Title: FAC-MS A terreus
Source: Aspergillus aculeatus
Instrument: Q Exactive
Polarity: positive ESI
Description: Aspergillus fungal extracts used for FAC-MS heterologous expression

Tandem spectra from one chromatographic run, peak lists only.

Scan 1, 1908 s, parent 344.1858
high at m/z 201.128,173.133,119.086.
mid at m/z 173.096,131.086.
low at m/z 202.131,183.117,174.136,172.088,159.081,145.101,120.089,101.024.

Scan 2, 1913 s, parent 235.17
high at m/z 189.128,175.112,171.117,111.045,83.050,67.055.
mid at m/z 235.170,217.123,199.112,176.115,161.133,161.096,147.081.
low at m/z 190.131,173.097,157.102,156.094,133.101,133.065,119.086,105.070,101.060.

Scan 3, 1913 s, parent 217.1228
high at m/z 217.123,189.128,175.112,171.117,137.096,111.117,69.071.
mid at m/z 199.112,189.092,188.084,183.102,165.091,161.096,157.102,156.094,147.081,145.102,143.086,119.086,95.086,89.060,83.050.

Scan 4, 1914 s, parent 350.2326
high at m/z 350.233,332.222,201.128,173.133,116.071.
mid at m/z 304.228,119.086,114.055,74.097,70.066.
low at m/z 333.226,202.131,189.164,175.112,174.136,173.097,171.117,147.117,133.102,131.086,117.074,95.086.

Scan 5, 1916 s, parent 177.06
high at m/z 149.024.
mid at m/z 128.951.
low at m/z 161.096,159.946,159.117,159.081,158.962,150.027,146.962,135.946,131.086,114.972,107.951,101.060,96.962,59.050.

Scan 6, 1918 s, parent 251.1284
high at m/z 251.128,207.102,205.123,177.128,175.112,149.024.
mid at m/z 233.154,233.118,205.159,191.107,189.128,187.148,187.112,159.117,147.117,145.101,131.086,120.057,119.086,111.045,83.050,59.050.

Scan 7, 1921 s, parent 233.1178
high at m/z 233.118,215.107,205.123,187.112.
mid at m/z 191.107,189.091,187.148,177.128,177.091,175.112,175.076,173.097,163.112,159.117,159.081,147.117,145.101,135.081,131.086,123.081,105.070,95.086.

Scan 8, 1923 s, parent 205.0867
high at m/z 149.024.
mid at m/z 163.941,163.076.
low at m/z 205.087,187.112,177.128,164.079,159.117,150.027,149.133,131.086,129.091,128.951,123.117,121.065,107.086,99.045,95.086,87.045,81.071,69.071,57.071.

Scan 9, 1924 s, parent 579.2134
high at m/z 300.029,201.128,197.002,149.133.
mid at m/z 504.181,450.171,254.024,173.133,145.061,135.117,119.086,116.071.
low at m/z 347.141,301.032,289.155,282.019,272.034,215.013,183.023,177.128,173.097,70.066.

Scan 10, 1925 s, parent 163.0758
high at m/z 163.076,121.065.
mid at m/z 89.060.
low at m/z 145.065,122.069,107.071,105.034,83.086,57.071.

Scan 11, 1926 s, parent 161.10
high at m/z 161.096,133.065.
low at m/z 143.086,143.071,134.068,119.086,117.980,117.070,105.070,101.060.

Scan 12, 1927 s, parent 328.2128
high at m/z 310.202,292.191.
mid at m/z 311.205,206.118,178.123,154.087,149.024,128.107,119.086,104.108,98.985,86.097.
low at m/z 293.195,264.196,246.186,224.128,211.144,207.102,179.107,173.133,95.086,69.071.

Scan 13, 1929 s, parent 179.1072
high at m/z 179.107,163.076,161.096,121.065,119.086,59.050.
mid at m/z 162.100,105.034,89.060.
low at m/z 163.133,161.133,161.060,150.027,133.102,133.065,120.089,109.102,107.071,95.086,91.055,81.071,73.029.

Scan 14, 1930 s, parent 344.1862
high at m/z 201.128,173.133,119.086.
mid at m/z 174.136,173.097,131.086.
low at m/z 202.131,183.117,172.089,159.081,158.109,145.101,120.089,101.024.

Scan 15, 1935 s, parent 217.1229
high at m/z 217.123,189.128,171.117,111.117,69.071.
mid at m/z 199.112,189.092,188.084,175.112,161.096,143.086,137.096,123.117,123.081,119.086,95.086,89.060,83.050.
low at m/z 165.091,156.094,147.081,145.102.

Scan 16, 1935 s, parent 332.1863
high at m/z 201.128,173.133,119.086,116.071,70.066.
mid at m/z 314.269,296.259,217.123,189.128,175.112,173.097,171.117,145.102,131.086.
low at m/z 278.248,202.131,199.112,191.107,174.136,147.117,114.056,91.055.

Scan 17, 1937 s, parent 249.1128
high at m/z 231.138,231.102,203.107,189.091,161.096.
mid at m/z 249.113,213.128,207.102,203.143,185.133,185.096,175.148,175.112,160.125,157.101,153.055,150.068,147.117,145.101,133.101,119.086,118.078.

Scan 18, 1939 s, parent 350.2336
high at m/z 350.233,332.222,201.128,173.133,119.086,116.071.
mid at m/z 202.131,186.076,173.096,131.086,114.055,74.097,70.066.
low at m/z 314.176,304.227,189.164,174.136,149.133,147.117,145.101,133.101,95.086.

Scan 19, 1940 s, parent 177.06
high at m/z 149.024.
mid at m/z 135.946,128.951.
low at m/z 159.946,159.117,159.081,158.962,150.027,146.962,131.086,114.972,107.951,101.060,96.962,59.050.

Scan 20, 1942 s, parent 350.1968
high at m/z 332.222,201.128,173.133,119.086,116.071.
mid at m/z 202.131,186.076,173.097,131.086,114.055,74.097,70.066.
low at m/z 350.194,304.228,189.164,174.136,149.133,147.117,145.101,135.117,133.101,95.086.

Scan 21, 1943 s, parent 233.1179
high at m/z 233.118,215.107,205.123,191.107,187.112,175.076,173.096,159.117,145.101,123.081.
mid at m/z 215.143,187.148,175.112,173.133,163.112,159.081,157.102,147.117,131.086,105.070,95.086,81.071.

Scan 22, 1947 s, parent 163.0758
high at m/z 163.076,121.065.
low at m/z 122.068,107.071,105.034,89.060,57.071.

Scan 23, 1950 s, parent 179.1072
high at m/z 179.107,163.076,161.096,121.065,119.086,105.034,59.050.
mid at m/z 163.133,162.100,107.071,89.060,73.029.
low at m/z 161.133,161.060,150.027,133.101,133.065,121.102,120.089,95.086,91.055,81.071.

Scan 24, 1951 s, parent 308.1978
high at m/z 236.165,231.138,177.128,149.133,86.024,61.041.
mid at m/z 263.139,232.142,203.143,185.133,135.117,74.097.
low at m/z 291.171,249.149,248.165,244.133,213.128,175.148,161.133,147.117,107.050,81.071.

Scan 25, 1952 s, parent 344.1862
high at m/z 201.128,173.133,119.086.
mid at m/z 173.097,131.086.
low at m/z 202.131,183.117,174.136,172.089,159.081,158.109,145.101,120.089.

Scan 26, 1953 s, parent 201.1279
high at m/z 201.128,173.133,173.097,172.089,145.101,131.086,119.086.
mid at m/z 128.144.
low at m/z 186.104,183.117,174.136,174.100,168.094,159.081,158.109,157.102,155.086,137.096,109.102,105.070,95.086,81.071.

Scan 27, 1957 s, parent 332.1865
high at m/z 201.128,173.133,119.086,116.071.
mid at m/z 268.170,217.123,202.131,189.128,175.112,174.136,173.096,171.117,168.066,148.061,145.101,131.086,130.050,70.066.
low at m/z 314.269,204.102,125.096,120.089.

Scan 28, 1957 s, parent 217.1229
high at m/z 217.123,189.128,171.117,111.117,69.071.
mid at m/z 199.112,189.092,188.083,175.112,161.096,157.102,143.086,123.117,119.086,95.086,89.060.
low at m/z 147.081,145.101,137.096,129.128,129.070,73.066.

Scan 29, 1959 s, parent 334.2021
high at m/z 116.071.
mid at m/z 263.128,175.112,149.133,114.055,70.066.
low at m/z 299.165,217.122,203.143,202.131,201.164,189.019,186.076,174.136,173.133,161.133,159.117,147.117,145.101,133.101,119.086,117.074.

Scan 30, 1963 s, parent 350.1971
high at m/z 201.128,173.133,119.086,116.071.
mid at m/z 332.222,202.131,186.076,173.096,131.086,114.055,74.097,70.066.
low at m/z 314.175,274.144,175.112,174.136,149.133,147.117,145.101,135.117,133.101,126.019.
